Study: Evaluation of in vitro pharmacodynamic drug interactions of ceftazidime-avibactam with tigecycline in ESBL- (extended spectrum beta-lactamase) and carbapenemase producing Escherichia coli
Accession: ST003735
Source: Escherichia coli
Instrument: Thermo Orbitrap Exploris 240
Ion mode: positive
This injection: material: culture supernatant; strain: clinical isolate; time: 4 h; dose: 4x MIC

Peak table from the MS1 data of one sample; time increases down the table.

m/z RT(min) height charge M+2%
269.1494 2.88 3.4e4 - -
110.0711 2.88 3.2e4 - -
143.0894 2.88 3.0e4 - -
98.0599 2.89 2.2e5 - -
70.0658 2.89 7.2e4 - -
154.0974 2.91 2.9e4 - -
491.2859 2.92 1.4e5 - -
148.0774 2.92 7.0e4 - -
226.1800 2.92 4.4e4 - -
96.0443 2.92 4.0e4 - -
684.2018 2.92 3.8e4 - -
81.0446 2.92 3.4e4 - -
188.0705 2.92 2.8e4 - -
408.2490 2.94 6.4e4 - -
493.2265 2.94 4.0e4 - -
184.1079 2.94 3.4e4 - -
471.2445 2.95 2.0e5 1 -
261.0902 2.95 1.1e5 - -
609.6031 2.95 3.6e4 - -
196.1079 2.95 3.4e4 - -
76.0941 2.95 3.3e4 - -
166.0815 2.95 3.2e4 - -
582.5921 2.97 3.2e4 - -
252.1475 2.98 1.6e5 - -
492.2893 2.98 4.7e4 - -
216.1058 2.98 4.3e4 - -
319.2839 2.98 4.1e4 - -
69.0446 2.98 3.7e4 - -
60.0443 3.00 9.8e5 - -
273.1320 3.00 2.6e5 1 -
394.2334 3.00 2.2e5 1 -
240.1018 3.00 1.9e5 - -
228.4157 3.00 6.8e4 - -
289.1059 3.00 4.5e4 - -
408.3681 3.00 3.2e4 - -
304.1762 3.00 3.1e4 - -
247.1439 3.00 2.8e4 - -
247.1188 3.02 1.1e5 - -
251.1386 3.02 5.4e4 - -
85.0759 3.02 4.0e4 - -
212.1029 3.02 3.2e4 - -
241.1180 3.03 3.1e4 - -
76.0392 3.05 4.4e5 - -
600.4670 3.05 3.2e4 - -
287.1712 3.06 6.9e4 - -
130.0497 3.08 1.2e6 - -
60.0443 3.08 8.8e5 - -
106.0497 3.08 2.4e5 - -
168.1017 3.08 3.8e4 - -
197.1646 3.08 3.5e4 - -
146.0599 3.08 3.5e4 - -
267.1337 3.08 3.1e4 - -
271.2015 3.08 2.9e4 - -
219.0762 3.08 2.8e4 - -
116.0740 3.09 1.4e5 - -
145.1051 3.09 2.9e4 - -
117.0766 3.11 4.1e4 - -
160.0967 3.11 3.7e4 - -
258.1449 3.11 3.4e4 - -
125.1072 3.11 2.9e4 - -
707.4900 3.12 1.0e5 - -
186.1235 3.12 4.1e4 - -
133.0985 3.12 3.6e4 - -
103.0582 3.12 3.0e4 - -
216.1340 3.12 2.9e4 - -
140.9955 3.14 3.4e4 - -
104.0705 3.15 1.1e6 - -
269.1065 3.15 3.6e5 1 -
148.0774 3.15 7.2e4 - -
614.4829 3.15 3.2e4 - -
388.2539 3.15 3.2e4 - -
314.2071 3.17 7.0e4 - -
143.0894 3.17 3.4e4 - -
778.5158 3.17 2.9e4 - -
159.1239 3.17 2.8e4 - -
263.1422 3.18 6.0e5 1 6
122.0834 3.18 1.2e5 - -
195.0875 3.18 3.3e4 - -
123.0871 3.20 3.4e4 - -
250.1185 3.20 2.9e4 - -
154.0973 3.20 2.9e4 - -
304.1764 3.20 2.8e4 - -
98.0599 3.22 2.4e5 - -
285.1344 3.22 1.4e5 - -
159.0762 3.22 3.2e4 - -
130.0497 3.23 1.2e6 - -
102.0912 3.23 3.4e4 - -
182.1287 3.23 3.1e4 - -
74.0599 3.25 6.8e5 - -
312.1915 3.25 4.5e4 - -
559.5164 3.25 4.0e4 - -
292.1370 3.25 3.9e4 - -
266.1612 3.25 3.8e4 - -
240.1705 3.25 3.7e4 - -
759.5676 3.25 3.5e4 - -
186.1236 3.25 3.5e4 - -
817.6088 3.25 3.3e4 - -
243.0974 3.25 3.1e4 - -
145.1051 3.25 2.9e4 - -
60.0443 3.26 9.6e5 - -
183.0843 3.26 3.8e4 - -
280.1733 3.26 3.0e4 - -
609.6030 3.26 2.9e4 - -
122.0784 3.28 9.5e4 - -
148.0773 3.28 6.3e4 - -
556.4412 3.28 4.1e4 - -
166.0530 3.28 3.4e4 - -
326.3777 3.29 3.7e4 - -
207.0875 3.29 3.3e4 - -
118.0771 3.29 3.0e4 - -
139.0500 3.29 2.8e4 - -
132.1044 3.31 1.0e5 - -
228.4186 3.31 6.5e4 - -
279.0930 3.31 3.1e4 - -
238.1378 3.31 2.8e4 - -
185.1283 3.32 8.9e4 - -
720.8726 3.32 3.1e4 - -
168.0765 3.32 2.8e4 - -
305.1492 3.34 6.3e4 - -
212.1061 3.34 4.4e4 - -
76.0392 3.35 4.1e5 - -
132.1050 3.35 4.4e4 - -
356.2540 3.35 4.3e4 - -
96.0443 3.35 4.2e4 - -
166.0907 3.35 3.6e4 - -
285.2170 3.35 3.5e4 - -
270.1922 3.37 5.7e5 1 -
284.1965 3.37 4.2e4 - -
297.1264 3.38 9.8e4 - -
122.0839 3.38 8.5e4 - -
581.5719 3.38 6.2e4 - -
249.0902 3.38 4.4e4 - -
279.1329 3.38 3.6e4 - -
266.1053 3.38 3.2e4 - -
160.0967 3.38 3.1e4 - -
235.1076 3.40 3.6e4 - -
100.0756 3.42 5.9e5 - -
360.1919 3.42 3.1e4 - -
233.1749 3.42 3.0e4 - -
76.0755 3.42 3.0e4 - -
170.1286 3.42 2.9e4 - -
350.2047 3.43 7.0e4 - -
366.1786 3.43 4.5e4 - -
328.2228 3.45 3.1e5 1 -
231.1614 3.45 6.5e4 - -
388.2538 3.45 3.0e4 - -
104.1069 3.46 7.1e5 - -
98.0599 3.46 2.4e5 - -
413.2755 3.46 6.7e4 - -
214.1549 3.46 3.8e4 - -
126.1007 3.46 3.6e4 - -
291.0884 3.48 8.1e4 - -
339.2081 3.48 5.4e4 - -
355.1820 3.48 4.1e4 - -
344.2276 3.48 3.6e4 - -
116.0683 3.49 1.9e5 - -
360.2601 3.49 8.8e4 - -
302.2071 3.49 5.1e4 - -
236.1391 3.49 3.2e4 - -
203.1025 3.49 3.1e4 - -
653.4197 3.51 7.5e4 - -
631.4381 3.51 6.5e4 1 -
271.2014 3.51 3.9e4 - -
89.0418 3.51 3.8e4 - -
313.1754 3.51 3.0e4 - -
104.0705 3.52 1.1e6 - -
74.0599 3.52 6.5e5 1 -
199.1439 3.52 2.7e5 1 -
70.0658 3.52 5.8e4 - -
282.1446 3.52 3.9e4 - -
367.2014 3.52 3.2e4 - -
483.4080 3.52 3.1e4 - -
76.0392 3.54 4.3e5 - -
354.1786 3.54 2.9e5 - -
228.4186 3.54 7.6e4 - -
148.0774 3.54 5.0e4 - -
292.1371 3.54 3.7e4 - -
559.5165 3.54 3.2e4 - -
338.2046 3.55 3.2e5 - -
148.1138 3.55 8.6e4 - -
122.0992 3.55 4.1e4 - -
234.1123 3.55 3.1e4 - -
137.0708 3.57 4.1e4 - -
496.4202 3.57 4.0e4 - -
229.0969 3.59 7.2e4 - -
275.1059 3.59 4.0e4 - -
244.1733 3.59 3.9e4 - -
184.1330 3.59 3.8e4 - -
336.1915 3.60 4.1e5 1 -
121.0646 3.60 1.2e5 - -
374.1473 3.60 7.7e4 - -
546.3855 3.60 7.0e4 - -
138.0912 3.60 4.5e4 - -
279.1324 3.60 3.7e4 - -
185.1646 3.62 1.4e5 - -
297.1264 3.62 1.0e5 - -
247.1439 3.62 6.6e4 - -
139.1228 3.62 3.6e4 - -
139.0500 3.62 3.3e4 - -
253.1518 3.63 1.6e5 - -
358.1732 3.63 1.0e5 - -
269.1259 3.63 8.7e4 - -
399.2599 3.63 6.5e4 - -
459.2598 3.63 4.5e4 - -
207.0875 3.63 3.4e4 - -
311.1385 3.63 3.4e4 - -
293.6469 3.63 3.4e4 - -
253.1179 3.63 3.1e4 - -
180.0766 3.63 3.1e4 - -
243.0972 3.63 3.0e4 - -
232.1672 3.65 1.1e5 - -
275.1339 3.65 8.8e4 - -
292.1734 3.65 5.1e4 - -
272.1975 3.65 4.0e4 - -
156.1130 3.65 3.8e4 - -
258.1448 3.65 3.7e4 - -
60.0443 3.66 8.2e5 - -
247.1074 3.66 1.8e5 1 -
505.2965 3.66 7.2e4 - -
266.1575 3.66 3.4e4 - -
145.1051 3.66 3.0e4 - -
319.2012 3.66 2.9e4 - -
104.0705 3.68 1.1e6 - -
231.1599 3.68 4.9e4 - -
487.3122 3.68 4.6e4 - -
291.1079 3.68 4.1e4 - -
555.2250 3.68 3.1e4 - -
236.1279 3.68 2.9e4 - -
231.1776 3.69 1.3e5 - -
233.1771 3.69 8.9e4 - -
493.2286 3.69 5.4e4 - -
527.2786 3.69 5.0e4 - -
132.1049 3.69 4.4e4 - -
133.0986 3.69 3.5e4 - -
170.1286 3.69 3.3e4 - -
74.0599 3.71 6.5e5 - -
231.1764 3.71 1.3e5 - -
491.2858 3.71 9.8e4 - -
131.0490 3.71 4.5e4 - -
231.1219 3.71 3.9e4 - -
212.1061 3.71 3.2e4 - -
173.0741 3.71 3.1e4 - -
461.2421 3.71 3.0e4 - -
767.6966 3.71 3.0e4 - -
130.0973 3.72 4.0e5 - -
200.1279 3.72 8.3e4 - -
233.1742 3.72 8.3e4 - -
228.4166 3.72 7.9e4 - -
61.0395 3.72 5.5e4 - -
179.1177 3.72 4.4e4 - -
285.2169 3.72 4.0e4 - -
540.4463 3.72 3.4e4 - -
102.0912 3.72 3.0e4 - -
84.0442 3.74 2.6e5 - -
98.0599 3.74 2.0e5 - -
231.1622 3.74 1.3e5 - -
271.1893 3.74 9.4e4 - -
196.1160 3.74 4.9e4 - -
263.1425 3.76 1.0e5 - -
385.2442 3.76 4.2e4 - -
259.2014 3.76 2.8e4 - -
237.1343 3.77 1.1e6 1 -
122.0790 3.77 2.5e5 - -
116.0540 3.77 4.6e4 - -
244.1734 3.77 3.7e4 - -
84.0806 3.79 3.0e5 - -
76.0940 3.79 3.8e4 - -
161.0919 3.79 3.5e4 - -
288.1915 3.79 3.4e4 - -
221.0918 3.80 9.3e4 - -
209.1031 3.80 4.9e4 - -
271.1762 3.80 3.3e4 - -
143.0894 3.80 3.0e4 - -
314.2070 3.82 5.9e5 1 -
100.0755 3.82 5.4e5 - -
257.1006 3.82 1.4e5 - -
236.1159 3.82 1.2e5 - -
116.0751 3.82 4.6e4 - -
266.1612 3.82 4.0e4 - -
135.0274 3.82 3.5e4 - -
169.0606 3.82 2.9e4 - -
130.0497 3.83 1.3e6 - -
224.1278 3.83 5.1e4 - -
394.3524 3.83 4.1e4 - -
103.0582 3.83 4.0e4 - -
188.0704 3.83 3.5e4 - -
238.1548 3.83 3.4e4 - -
261.1268 3.83 3.0e4 - -
174.0759 3.85 2.9e4 - -
285.2168 3.86 2.9e4 - -
138.0484 3.86 2.8e4 - -
130.0497 3.88 1.2e6 - -
76.0391 3.88 4.1e5 - -
98.0599 3.88 1.9e5 - -
684.2015 3.88 4.1e4 - -
253.1181 3.88 3.5e4 - -
304.1764 3.91 3.8e5 1 -
148.0773 3.91 5.6e4 - -
214.1183 3.91 4.1e4 - -
81.0446 3.91 3.6e4 - -
134.0446 3.91 3.3e4 - -
708.4930 3.93 4.8e4 - -
556.4410 3.93 4.1e4 - -
559.5162 3.93 4.1e4 - -
159.1239 3.93 3.5e4 - -
709.5138 3.93 3.2e4 - -
116.0692 3.94 3.2e5 - -
106.0497 3.94 2.6e5 - -
84.0442 3.94 2.2e5 - -
327.2103 3.94 5.2e4 - -
200.1643 3.94 3.2e4 - -
116.0678 3.96 1.7e5 - -
160.1330 3.96 5.9e4 - -
132.0983 3.96 4.8e4 - -
60.0443 3.97 9.1e5 - -
148.0773 3.97 5.5e4 - -
581.5718 3.97 5.5e4 - -
134.1060 3.97 3.5e4 - -
253.1545 3.99 4.6e4 - -
195.0874 3.99 4.1e4 - -
587.5475 3.99 3.4e4 - -
196.1078 3.99 3.3e4 - -
186.1235 3.99 3.3e4 - -
117.0738 4.00 9.5e5 - -
131.1177 4.00 5.7e5 - -
212.1108 4.00 3.6e4 - -
610.6233 4.00 2.9e4 - -
234.1527 4.00 2.8e4 - -
74.0599 4.02 6.6e5 - -
98.0599 4.02 2.1e5 - -
177.1021 4.02 4.7e4 - -
151.0571 4.02 3.4e4 - -
220.1331 4.02 3.2e4 - -
152.0704 4.03 4.5e4 - -
128.0817 4.03 4.0e4 - -
212.1062 4.03 3.9e4 - -
582.5923 4.03 3.2e4 - -
216.1339 4.03 3.0e4 - -
216.1057 4.03 2.9e4 - -
60.0443 4.05 8.5e5 - -
195.1126 4.05 2.7e5 - -
342.1479 4.05 3.0e4 - -
510.3279 4.06 1.0e5 - -
609.6032 4.06 4.7e4 - -
282.1445 4.06 4.0e4 - -
295.1761 4.06 3.0e4 - -
106.0497 4.08 2.5e5 - -
212.1029 4.08 3.4e4 - -
100.0755 4.09 5.5e5 - -
241.1181 4.09 3.8e4 - -
151.0864 4.09 3.2e4 - -
141.9831 4.11 3.1e4 - -
265.1544 4.13 1.3e6 1 -
292.1370 4.13 3.5e4 - -
145.0687 4.13 2.9e4 - -
112.1120 4.14 4.1e4 - -
263.1422 4.16 7.6e5 1 8
76.0391 4.16 3.6e5 - -
221.1032 4.16 7.6e4 - -
532.3100 4.16 4.4e4 - -
388.2536 4.16 3.0e4 - -
60.0443 4.17 8.6e5 - -
298.1757 4.17 3.2e4 - -
339.1659 4.19 3.5e4 - -
370.2333 4.20 4.1e4 - -
130.0497 4.22 1.2e6 - -
258.1447 4.22 4.2e4 - -
141.0657 4.22 3.6e4 - -
178.0609 4.22 3.2e4 - -
76.0391 4.23 4.4e5 - -
394.2334 4.23 2.7e5 1 -
284.1965 4.23 4.0e4 - -
103.1309 4.25 4.8e4 - -
134.0710 4.25 3.6e4 - -
195.1489 4.25 3.4e4 - -
154.0973 4.25 3.3e4 - -
91.0525 4.25 3.0e4 - -
100.0756 4.27 5.7e5 - -
326.2071 4.27 2.6e5 - -
98.0599 4.27 2.2e5 - -
229.1444 4.27 1.8e5 - -
416.2153 4.27 5.8e4 - -
622.3794 4.27 4.0e4 - -
169.0605 4.27 3.8e4 - -
283.1651 4.27 3.6e4 - -
457.2764 4.27 3.2e4 - -
243.0973 4.27 3.1e4 - -
60.0443 4.28 8.4e5 - -
230.1515 4.28 4.4e5 - -
267.1101 4.28 1.2e5 - -
228.4185 4.28 1.0e5 - -
891.5995 4.28 9.3e4 1 -
273.1183 4.28 9.0e4 - -
360.1914 4.28 7.9e4 - -
523.2471 4.28 7.0e4 - -
289.0921 4.28 6.4e4 - -
539.2212 4.28 5.2e4 - -
94.0650 4.28 5.0e4 - -
184.1330 4.28 4.7e4 - -
125.1071 4.28 3.9e4 - -
